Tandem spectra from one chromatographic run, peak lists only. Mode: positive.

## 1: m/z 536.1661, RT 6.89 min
73.0482:2 | 147.0657:18 | 149.0457:18 | 167.0554:2 | 221.0868:9 | 223.0646:7 |
225.0412:5 | 239.1015:6 | 265.0181:5 | 281.0507:70 | 299.0634:42 | 326.9690:11 |
341.0186:9 | 341.0384:3 | 344.9791:12 | 359.0248:3 | 359.0369:2 | 399.0103:4 |
415.0394:42 | 503.1072:34 | 519.1356:44 | 536.1659:100

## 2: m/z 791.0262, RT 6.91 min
184.0733:100 | 185.0762:40 | 186.0777:37 | 187.0808:8 | 649.5160:9 | 788.1161:3

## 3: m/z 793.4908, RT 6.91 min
650.4763:2 | 651.5344:30 | 652.5364:100 | 790.6108:3

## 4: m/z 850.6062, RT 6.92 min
184.0738:16 | 185.0776:3 | 651.5333:62 | 652.5374:100 | 677.5477:4 | 678.5575:15 |
679.5561:80 | 762.5803:4 | 762.6089:3 | 792.5551:39 | 793.5543:9 | 810.5954:4 |
811.6022:2 | 819.5894:4 | 820.5765:91 | 850.6133:99

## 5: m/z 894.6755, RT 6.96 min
184.0735:25 | 774.6021:66 | 836.6183:100 | 894.6683:18

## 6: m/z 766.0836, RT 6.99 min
280.3017:4 | 378.2779:28 | 379.2794:2 | 387.2906:74 | 388.2929:7 | 510.3016:2 |
603.5339:57 | 623.5016:3 | 623.5396:17 | 624.5471:4 | 764.5613:100

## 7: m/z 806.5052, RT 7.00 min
184.0738:12 | 651.5344:11 | 653.5508:100 | 665.5507:15 | 763.4562:2 | 794.5967:4

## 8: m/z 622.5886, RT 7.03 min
59.0634:5 | 263.2353:3 | 285.2429:47 | 309.2479:3 | 311.2567:6 | 313.2780:6 |
337.2737:40 | 547.4724:100 | 565.4816:8 | 579.5386:24 | 582.5066:44 | 622.5917:17

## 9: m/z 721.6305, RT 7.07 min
184.0730:100 | 185.0768:14 | 313.2739:27 | 364.2600:14 | 535.5071:5 | 616.1828:2 |
623.5433:2 | 653.5496:21 | 658.5106:3 | 676.5274:59 | 706.5388:6

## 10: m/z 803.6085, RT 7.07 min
184.0730:25 | 185.0756:4 | 604.5378:4 | 744.5905:3 | 745.5922:26 | 775.5349:3 |
775.6046:100 | 803.6191:24

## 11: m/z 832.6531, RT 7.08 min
184.0732:19 | 185.0774:2 | 649.5162:8 | 773.5071:7 | 774.6005:35 | 818.6057:11 |
825.6205:100

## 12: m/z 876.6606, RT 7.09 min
184.0732:21 | 635.5443:5 | 649.5173:8 | 773.5104:8 | 774.6003:16 | 804.5892:6 |
818.6061:58 | 825.6216:23 | 832.5820:42 | 832.6533:3 | 862.6340:100 | 876.6580:15

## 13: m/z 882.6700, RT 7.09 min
184.0730:21 | 635.5370:2 | 649.5170:5 | 773.5105:2 | 774.6034:10 | 804.5853:2 |
818.6035:81 | 824.6136:100 | 825.6204:16 | 832.5848:27 | 862.6334:56 | 876.6581:13 |
882.6724:19

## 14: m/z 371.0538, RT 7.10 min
116.9675:2 | 195.0354:100 | 237.0831:29 | 268.9499:4 | 329.0087:3 | 371.0537:11

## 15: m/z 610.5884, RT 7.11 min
59.0637:27 | 252.2687:5 | 264.2697:49 | 270.2792:1 | 282.2805:7 | 504.5142:1 |
516.5145:3 | 534.5245:18 | 552.5357:2 | 575.4957:1 | 610.5878:100

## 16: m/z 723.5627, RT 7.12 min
239.2368:3 | 257.2482:3 | 266.2847:3 | 292.2996:7 | 305.2853:2 | 311.2659:2 |
313.2740:100 | 339.2888:46 | 364.2603:13 | 390.2763:42 | 561.5262:22 | 684.5343:5 |
702.5439:87

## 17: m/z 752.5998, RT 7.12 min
184.0732:3 | 266.2840:3 | 279.2688:2 | 364.2616:41 | 389.3053:100 | 512.3126:7 |
591.5319:5 | 611.5399:24 | 702.5399:4 | 732.5945:17 | 734.5452:4

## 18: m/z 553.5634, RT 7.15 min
252.2680:3 | 253.2715:3 | 264.2689:34 | 265.2724:35 | 282.2794:5 | 283.2829:5 |
505.5167:3 | 517.5186:9 | 535.5291:100

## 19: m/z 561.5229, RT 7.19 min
279.2687:6 | 385.2738:44 | 508.2214:3 | 508.2845:100 | 526.2898:19 | 526.3240:4 |
561.5237:26

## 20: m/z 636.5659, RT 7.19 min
131.0896:5 | 145.1004:4 | 149.1316:4 | 163.1493:4 | 289.2902:7 | 307.2997:100 |
308.3037:22 | 309.2211:4 | 311.2324:5 | 337.2781:19 | 338.2772:28 | 339.2808:6 |
385.2707:18 | 508.2846:48 | 526.2914:13 | 561.4814:7 | 561.5254:36 | 600.5087:30 |
601.5109:9 | 618.5184:32 | 619.5168:9 | 633.4999:6

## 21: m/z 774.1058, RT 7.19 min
184.0729:13 | 185.0757:4 | 307.3015:16 | 308.3009:8 | 337.2751:3 | 338.2798:4 |
339.2792:3 | 385.2709:4 | 508.2795:10 | 561.5246:6 | 618.5164:7 | 635.5411:100 |
636.5417:85 | 636.5975:3 | 762.6285:3

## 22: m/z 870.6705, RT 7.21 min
184.0730:19 | 367.1936:3 | 800.6206:6 | 812.6158:100 | 813.6156:4 | 814.5065:25 |
814.6236:75 | 870.6698:21

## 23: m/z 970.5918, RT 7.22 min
184.0738:7 | 195.0352:4 | 385.2732:6 | 392.2935:4 | 635.5367:2 | 776.5604:24 |
812.6158:100 | 814.5107:6 | 814.6256:20 | 870.6719:14 | 970.5895:21

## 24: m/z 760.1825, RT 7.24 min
184.0730:60 | 292.3004:3 | 313.2778:2 | 337.2759:8 | 339.2898:62 | 365.3049:3 |
390.2765:27 | 392.2927:4 | 587.5397:17 | 618.5562:3 | 728.5584:100

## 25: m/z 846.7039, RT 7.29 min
184.0743:15 | 788.6168:100

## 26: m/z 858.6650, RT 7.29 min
184.0737:15 | 788.6180:100 | 800.6183:12 | 846.6708:12 | 858.6688:2

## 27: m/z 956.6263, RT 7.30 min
184.0736:13 | 762.6019:100 | 788.6154:34 | 800.6177:14 | 846.6665:3 | 858.5958:4 |
858.6619:2 | 956.6318:34

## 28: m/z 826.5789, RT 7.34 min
184.0735:18 | 197.0815:6 | 294.3167:3 | 307.3014:2 | 361.2749:33 | 392.2939:19 |
611.5384:11 | 734.5487:2 | 752.5584:100 | 766.5061:10 | 767.5015:11 | 808.6011:5

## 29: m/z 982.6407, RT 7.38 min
184.0735:17 | 788.6156:100 | 838.6316:69 | 982.6455:33

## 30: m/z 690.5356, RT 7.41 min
239.2368:2 | 257.2485:4 | 269.2242:2 | 293.2271:5 | 311.2373:10 | 312.2964:3 |
313.2432:3 | 313.2744:100 | 385.2738:21 | 392.2982:2 | 623.4989:14 | 624.6082:16 |
641.5145:17 | 655.5651:5 | 658.5396:72 | 690.5350:16

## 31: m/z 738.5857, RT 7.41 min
126.0224:3 | 203.1801:1 | 257.2504:1 | 293.2281:2 | 299.2634:3 | 311.2390:3 |
313.2746:38 | 378.2785:4 | 385.2746:8 | 392.2939:2 | 545.5132:2 | 575.4974:2 |
613.5677:12 | 623.5054:7 | 624.6077:9 | 641.5192:10 | 655.5640:5 | 658.5433:42 |
690.5430:19 | 695.5044:1 | 736.2819:3 | 738.5872:100

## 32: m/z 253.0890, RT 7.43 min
59.0639:44 | 116.9688:40 | 134.9788:3 | 152.9884:3 | 195.0365:100 | 253.0900:6

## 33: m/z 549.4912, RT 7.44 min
195.0358:8 | 252.2691:9 | 253.2715:8 | 264.2694:100 | 265.2728:83 | 282.2794:12 |
283.2836:12 | 284.2972:2 | 285.2985:2 | 519.5356:7 | 530.5301:10 | 531.5329:24 |
547.8108:3

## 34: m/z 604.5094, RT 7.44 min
252.2678:5 | 253.2754:5 | 264.2695:56 | 265.2726:59 | 282.2796:7 | 283.2839:8 |
519.5339:4 | 530.5264:3 | 531.5338:8 | 549.4871:12 | 549.5423:100 | 604.5078:12

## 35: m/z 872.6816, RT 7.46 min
184.0735:23 | 385.2747:12 | 392.2924:5 | 635.5417:4 | 687.6316:4 | 734.5761:2 |
776.5379:6 | 776.6165:82 | 814.6327:100 | 872.6830:32

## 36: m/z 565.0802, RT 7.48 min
195.0361:85 | 310.9979:4 | 329.0089:12 | 353.0449:3 | 371.0551:100 | 389.0689:4 |
565.0843:6

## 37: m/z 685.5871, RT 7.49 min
227.1787:2 | 264.2694:9 | 265.2724:10 | 293.2278:6 | 294.2295:6 | 311.2373:11 |
312.2413:11 | 337.2752:2 | 338.2748:2 | 339.2902:100 | 340.2932:91 | 371.0549:3 |
385.2749:13 | 386.2779:19 | 531.5326:4 | 549.5456:33 | 567.5549:6 | 650.5225:24 |
668.5317:43 | 683.4009:2

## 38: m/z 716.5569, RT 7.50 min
293.2277:3 | 311.2452:4 | 312.2399:4 | 313.2727:3 | 325.2747:13 | 339.2889:65 |
340.2932:34 | 343.1964:3 | 344.1975:3 | 378.2769:11 | 385.2739:6 | 386.2784:8 |
392.2938:7 | 404.2931:2 | 575.5292:15 | 601.5240:2 | 650.5198:12 | 656.4700:3 |
668.5329:23 | 684.5652:2 | 685.5594:92 | 716.5526:100

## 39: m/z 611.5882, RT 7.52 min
221.0847:3 | 263.2368:2 | 267.0004:3 | 281.0525:2 | 282.0524:2 | 311.2585:7 |
312.2617:6 | 313.2751:43 | 314.2785:37 | 337.2749:31 | 338.2785:33 | 339.2899:7 |
340.2934:7 | 355.0714:12 | 356.0716:15 | 575.5050:13 | 576.5078:100 | 594.5182:8

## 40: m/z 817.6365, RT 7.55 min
184.0733:22 | 185.0771:3 | 186.0784:2 | 658.5817:7 | 758.5737:2 | 759.5707:15 |
799.5498:6 | 799.6683:95 | 817.6427:100

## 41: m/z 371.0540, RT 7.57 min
116.9691:5 | 195.0360:36 | 237.0851:3 | 239.2360:2 | 257.2502:3 | 268.9493:2 |
310.9956:2 | 313.2748:100 | 329.0085:7 | 371.0536:28

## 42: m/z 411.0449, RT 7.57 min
195.0365:27 | 217.0174:100 | 257.2507:3 | 268.9504:3 | 310.9966:3 | 313.2740:73 |
329.0095:9 | 353.0481:3 | 371.0556:30 | 411.0459:13

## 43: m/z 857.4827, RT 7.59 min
116.9687:2 | 195.0364:59 | 721.5082:49 | 857.4835:100

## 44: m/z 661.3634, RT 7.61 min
203.1792:5 | 265.2535:4 | 269.2276:6 | 270.2296:5 | 287.2367:10 | 288.2417:7 |
313.2720:17 | 314.2772:13 | 337.2738:33 | 339.2893:100 | 340.2929:49 | 361.2729:10 |
362.2763:12 | 387.2904:8 | 388.2928:9 | 601.5183:85 | 619.5280:15 | 626.5209:30 |
636.5521:14 | 643.5334:8 | 644.5326:61 | 651.5386:30

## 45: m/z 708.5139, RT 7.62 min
239.2371:2 | 257.2471:3 | 294.3143:8 | 307.2980:4 | 313.2744:100 | 392.2923:40 |
495.2644:12 | 551.3284:14 | 563.5374:15 | 607.3895:22 | 663.4545:50 | 686.5501:4 |
704.5604:74 | 708.5110:91

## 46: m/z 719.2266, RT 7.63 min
294.3132:3 | 313.2761:23 | 392.2926:11 | 439.2020:7 | 495.2644:26 | 551.3276:29 |
551.3723:2 | 563.5419:8 | 607.3904:37 | 663.4525:74 | 704.5568:40 | 708.5084:100

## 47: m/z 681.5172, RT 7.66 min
313.2509:3 | 339.2919:6 | 387.2948:2 | 440.2044:2 | 495.2645:5 | 496.2701:11 |
551.3267:5 | 552.3325:14 | 607.3892:2 | 608.3944:22 | 641.5119:100 | 651.5381:4 |
663.4547:4 | 664.4586:96 | 669.5443:70

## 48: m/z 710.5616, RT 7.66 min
439.2037:3 | 440.2067:5 | 495.2668:8 | 496.2691:18 | 551.3245:5 | 552.3342:23 |
607.3870:2 | 608.3919:29 | 641.5091:56 | 651.5314:3 | 664.4562:100 | 669.5465:36 |
681.4887:8 | 681.5225:2 | 710.5653:9

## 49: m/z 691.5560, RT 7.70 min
295.2428:4 | 313.2536:9 | 337.2718:3 | 339.2902:37 | 365.3048:6 | 387.2896:32 |
389.3112:2 | 576.5034:2 | 600.5112:3 | 651.5334:39 | 657.4946:6 | 669.5473:61 |
677.5665:14 | 686.4413:32 | 686.5709:100

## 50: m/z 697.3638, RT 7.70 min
339.2955:3 | 387.2946:3 | 651.5361:6 | 669.5417:9 | 686.4324:5 | 686.5713:16 |
691.5259:100 | 697.3625:12

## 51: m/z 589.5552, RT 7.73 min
67.0577:2 | 83.0887:2 | 215.1269:2 | 217.0181:60 | 217.1073:2 | 247.2391:3 |
252.2749:6 | 264.2684:81 | 265.2553:2 | 278.2811:6 | 299.2530:3 | 307.3004:11 |
544.5363:4 | 562.5514:62 | 562.5783:20 | 562.6190:3 | 571.5416:3 | 580.1603:4 |
580.3478:5 | 580.5317:32 | 580.5555:29 | 589.5528:100

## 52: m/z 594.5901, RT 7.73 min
59.0625:13 | 165.1647:3 | 184.0717:3 | 195.0374:3 | 217.0174:47 | 247.2380:3 |
252.2694:13 | 264.2682:40 | 307.2996:23 | 544.5518:16 | 562.5147:6 | 562.5540:61 |
571.5392:9 | 576.5255:4 | 579.9769:5 | 580.5195:13 | 580.5490:40 | 589.4933:16 |
589.5154:18 | 589.5508:100 | 589.6158:5 | 594.5928:18

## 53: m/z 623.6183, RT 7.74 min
59.0636:8 | 217.0164:10 | 264.2667:13 | 299.2574:36 | 311.2570:9 | 313.2752:28 |
325.2778:21 | 339.2893:22 | 544.5401:7 | 562.5596:26 | 563.5059:100 | 580.5361:20 |
580.5617:6 | 589.4695:5 | 589.5159:19 | 589.5553:39 | 589.5916:7 | 594.3714:9 |
594.6058:9 | 598.5373:11 | 598.5616:12 | 623.6179:23

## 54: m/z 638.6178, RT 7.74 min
299.2582:8 | 313.2726:16 | 325.2764:9 | 338.2802:15 | 339.2857:35 | 340.2908:19 |
341.3003:9 | 379.2832:6 | 562.5520:19 | 563.5042:49 | 580.5378:11 | 581.5121:7 |
589.5516:30 | 594.5946:9 | 598.5336:11 | 598.5714:7 | 602.5104:6 | 603.5264:100 |
620.6024:9 | 621.5407:23 | 623.5100:11 | 623.6181:16

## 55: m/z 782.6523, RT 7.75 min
184.0730:100 | 264.2692:5 | 390.3101:5 | 602.5864:10 | 620.5977:3 | 641.5873:100 |
721.5074:63 | 723.4933:4 | 780.0994:7

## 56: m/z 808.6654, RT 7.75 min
184.0726:30 | 264.2687:2 | 602.5856:2 | 625.5176:3 | 628.6030:3 | 641.5863:17 |
667.5945:3 | 749.5060:4 | 782.5728:100

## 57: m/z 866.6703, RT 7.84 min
184.0728:13 | 598.4849:1 | 607.4546:1 | 627.5402:1 | 649.5573:1 | 667.5257:12 |
703.3923:1 | 703.4813:1 | 703.5729:10 | 703.6520:1 | 781.5679:1 | 784.5919:1 |
806.4894:1 | 806.6460:1 | 808.5871:12 | 866.6650:100

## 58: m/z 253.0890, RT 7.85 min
59.0636:42 | 88.9376:2 | 116.9685:37 | 134.9783:3 | 152.9889:3 | 195.0363:100 |
237.0832:5 | 253.0892:9

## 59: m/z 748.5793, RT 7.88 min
184.0726:55 | 313.2753:36 | 315.2682:4 | 327.2870:6 | 341.3012:3 | 364.2625:11 |
385.2735:39 | 389.3081:4 | 406.3102:20 | 551.5054:3 | 577.5543:6 | 589.5180:5 |
591.4948:22 | 603.5319:5 | 607.4980:3 | 607.5674:47 | 624.5506:8 | 627.5319:7 |
628.5375:7 | 642.5281:9 | 645.5461:80 | 718.5753:100

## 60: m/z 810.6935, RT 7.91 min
184.0728:100 | 264.2677:8 | 577.5196:99 | 612.6068:4 | 616.1750:14 | 616.5641:10 |
627.5353:11 | 627.5861:13 | 630.6178:18 | 751.5273:11 | 751.5781:29 | 792.6722:36 |
808.0374:8

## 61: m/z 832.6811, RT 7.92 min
184.0728:14 | 649.5148:20 | 758.5723:4 | 773.5085:22 | 774.6265:2 | 798.6761:3 |
816.6522:100

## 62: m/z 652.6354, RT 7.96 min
59.0634:17 | 252.2674:2 | 263.2375:4 | 264.2682:8 | 353.2701:13 | 355.2837:27 |
379.2841:39 | 381.2994:15 | 407.3137:3 | 547.4657:3 | 575.5010:27 | 576.5690:3 |
616.6013:6 | 617.5114:60 | 627.5380:8 | 631.6199:2 | 634.6138:21 | 635.5247:2 |
649.4408:2 | 649.5155:49 | 649.6042:2 | 652.6332:100

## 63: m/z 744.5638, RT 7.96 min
184.0726:16 | 263.2358:3 | 264.2689:6 | 339.2896:20 | 353.2695:7 | 353.3016:3 |
355.2832:21 | 379.2835:31 | 381.3001:11 | 392.2902:3 | 406.3063:10 | 547.4688:3 |
575.5015:26 | 576.5682:3 | 603.5348:66 | 616.6076:6 | 617.5106:15 | 634.6123:17 |
640.5036:3 | 649.5178:14 | 652.5480:100 | 652.6328:62

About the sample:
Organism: Rattus norvegicus
Preparation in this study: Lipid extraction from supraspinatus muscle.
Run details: health: rotator cuff tear; setting: right shoulder; material: supraspinatus muscle; time: 0 days after surgery
Project: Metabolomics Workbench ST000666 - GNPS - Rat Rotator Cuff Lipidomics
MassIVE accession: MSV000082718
